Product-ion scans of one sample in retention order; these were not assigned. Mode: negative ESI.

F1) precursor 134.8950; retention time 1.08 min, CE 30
- intense (over 50%): 134.8949
- faint (up to 15%): 42.9654 87.8645

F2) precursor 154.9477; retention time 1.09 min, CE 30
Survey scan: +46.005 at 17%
- intense (over 50%): 154.9482
- moderate (15 to 50%): 70.2852 73.9520 111.0206

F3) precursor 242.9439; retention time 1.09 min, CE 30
- intense (over 50%): 62.8911 115.9614 146.9622

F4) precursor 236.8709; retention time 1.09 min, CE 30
- intense (over 50%): 236.8720

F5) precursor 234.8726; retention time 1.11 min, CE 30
- intense (over 50%): 234.8725
- moderate (15 to 50%): 67.9961 121.6353 124.7910
- faint (up to 15%): 111.2059 154.6505

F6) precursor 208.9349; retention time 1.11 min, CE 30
- intense (over 50%): 46.9764 48.9671 50.0141 60.0290 67.0259 71.9459 87.0949 97.8529 108.0068 111.1337 134.8902 161.0606 164.2059 165.1463 168.1362 169.8736 190.8585 197.9124

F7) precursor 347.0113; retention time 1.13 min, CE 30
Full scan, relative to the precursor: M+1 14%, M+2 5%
- intense (over 50%): 173.0463
- moderate (15 to 50%): 51.0779 116.0553 279.0159

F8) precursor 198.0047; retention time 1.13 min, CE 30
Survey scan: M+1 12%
- intense (over 50%): 198.0049
- moderate (15 to 50%): 52.8410 79.7502 82.5201 93.6188 136.9893

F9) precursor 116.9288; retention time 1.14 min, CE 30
- intense (over 50%): 116.9288
- faint (up to 15%): 73.0296 99.9261

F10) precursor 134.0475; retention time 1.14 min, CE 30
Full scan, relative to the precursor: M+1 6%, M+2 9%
- intense (over 50%): 134.0475
- faint (up to 15%): 53.2394

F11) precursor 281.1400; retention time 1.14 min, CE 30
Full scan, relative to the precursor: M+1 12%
- intense (over 50%): 281.1416
- moderate (15 to 50%): 110.9685 219.1407

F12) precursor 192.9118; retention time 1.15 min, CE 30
- intense (over 50%): 174.9014 192.9119

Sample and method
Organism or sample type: Staphylococcus xylosus
Acquired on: Thermo Orbitrap Exploris 120
Study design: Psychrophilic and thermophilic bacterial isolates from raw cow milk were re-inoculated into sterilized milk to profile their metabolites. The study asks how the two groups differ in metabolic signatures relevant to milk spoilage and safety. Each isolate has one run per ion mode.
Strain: isolate E63
Method: negative ion mode
Material: sterilized milk culture
Group: psychrophile
Treatment: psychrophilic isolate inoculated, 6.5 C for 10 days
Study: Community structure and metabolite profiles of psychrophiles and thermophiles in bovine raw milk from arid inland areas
